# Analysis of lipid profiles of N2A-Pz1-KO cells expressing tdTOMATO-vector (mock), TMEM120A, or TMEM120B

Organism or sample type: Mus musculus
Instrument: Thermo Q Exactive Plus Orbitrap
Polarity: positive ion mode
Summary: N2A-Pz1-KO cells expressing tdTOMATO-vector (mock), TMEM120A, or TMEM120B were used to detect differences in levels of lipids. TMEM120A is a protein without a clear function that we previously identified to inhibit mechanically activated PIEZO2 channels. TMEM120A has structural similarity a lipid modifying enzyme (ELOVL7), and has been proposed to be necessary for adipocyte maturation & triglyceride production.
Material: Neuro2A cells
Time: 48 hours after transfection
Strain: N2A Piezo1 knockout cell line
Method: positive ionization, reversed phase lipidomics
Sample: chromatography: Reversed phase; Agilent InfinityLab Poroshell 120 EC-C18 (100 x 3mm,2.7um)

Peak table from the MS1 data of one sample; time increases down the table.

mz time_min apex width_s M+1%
399.1772 8.49 1.7e6 15 20
643.2843 8.49 8.1e5 15 32
661.3546 8.49 5.8e5 12 33
305.1588 8.49 3.0e5 14 -
444.3077 8.49 2.8e5 13 -
360.2891 8.49 2.7e5 17 -
292.2840 8.49 2.7e5 40 -
271.1897 8.49 2.6e5 12 -
288.2163 8.49 2.4e5 13 -
738.4621 8.50 1.3e6 12 42
287.1483 8.50 9.4e5 13 19
522.2819 8.50 9.2e5 20 30
546.2819 8.50 8.6e5 18 40
248.2296 8.50 5.6e5 31 -
379.2460 8.50 4.9e5 15 -
364.2285 8.50 4.6e5 12 -
354.2763 8.50 3.5e5 17 -
405.1853 8.50 2.9e5 18 -
471.2709 8.50 2.7e5 10 -
592.2635 8.50 2.5e5 17 -
295.2236 8.50 2.1e5 21 -
236.0655 8.50 2.1e5 14 -
460.3260 8.50 2.0e5 17 -
898.6081 8.50 1.9e5 11 -
466.2096 8.50 1.7e5 16 -
301.1404 8.51 1.7e6 21 -
205.0855 8.51 1.2e6 8 13
249.1844 8.51 1.1e6 7 20
396.3312 8.51 9.6e5 12 22
378.2364 8.51 6.2e5 12 -
419.2743 8.51 4.8e5 17 -
225.1844 8.51 3.8e5 16 -
374.3431 8.51 3.3e5 10 -
450.2607 8.51 3.1e5 17 -
383.1926 8.51 2.2e5 19 -
237.1843 8.51 1.8e5 9 -
211.2053 8.51 1.8e5 33 -
745.4236 8.53 1.5e6 13 -
361.2353 8.53 7.6e5 13 -
324.2163 8.53 6.2e5 17 -
367.2665 8.53 3.9e5 17 -
221.1531 8.53 3.5e5 13 -
380.2787 8.54 9.7e5 21 26
344.2247 8.54 5.4e5 13 -
271.2262 8.54 5.2e5 54 22
810.5560 8.54 2.8e5 10 -
488.3579 8.54 2.4e5 14 -
281.1650 8.54 2.3e5 4 -
436.3168 8.54 2.1e5 14 -
349.1803 8.54 2.1e5 13 -
331.3392 8.56 6.1e5 12 -
378.2627 8.56 4.8e5 15 -
343.1898 8.56 3.4e5 10 -
532.3836 8.56 2.8e5 12 -
389.1108 8.56 2.7e5 8 -
448.3455 8.56 2.3e5 7 -
306.2633 8.56 1.8e5 25 -
270.2114 8.56 1.7e5 31 -
766.5296 8.57 4.1e5 11 55
409.2346 8.57 3.5e5 14 -
332.3153 8.57 3.5e5 15 -
576.2923 8.57 2.2e5 8 -
371.1622 8.57 2.2e5 14 -
492.3077 8.58 4.0e5 18 -
302.1437 8.58 3.9e5 17 -
444.3314 8.58 2.2e5 16 -
386.3256 8.58 1.8e5 13 -
283.2262 8.58 1.7e5 7 -
227.2001 8.60 4.7e5 69 14
251.2001 8.60 3.1e5 22 -
556.4411 8.61 3.7e5 14 -
235.1688 8.61 3.5e5 9 -
310.2344 8.61 2.0e5 13 -
820.5977 8.61 1.8e5 17 -
214.2161 8.62 4.4e5 15 -
288.2527 8.64 6.7e5 20 22
286.3098 8.64 5.4e5 12 22
249.1845 8.64 5.4e5 6 -
776.5716 8.64 2.9e5 16 49
494.3038 8.64 2.2e5 8 -
306.2422 8.64 2.2e5 10 -
582.2480 8.64 2.0e5 11 -
722.5036 8.65 5.3e5 14 40
336.2737 8.65 2.3e5 19 -
647.3180 8.65 1.9e5 9 -
426.2608 8.67 1.3e6 14 27
550.2765 8.67 4.4e5 32 -
302.3047 8.67 2.0e5 11 -
572.2976 8.68 1.6e6 18 -
239.2001 8.68 3.5e5 21 -
595.2842 8.68 2.3e5 8 -
570.3393 8.69 1.2e6 27 33
573.3021 8.69 1.2e6 12 29
555.2922 8.69 8.0e5 12 28
678.4775 8.69 7.0e5 12 41
295.2261 8.69 3.1e5 6 26
305.2680 8.69 2.9e5 12 -
520.3196 8.69 2.2e5 17 -
297.2029 8.71 1.7e5 12 -
442.3521 8.72 1.1e6 15 29
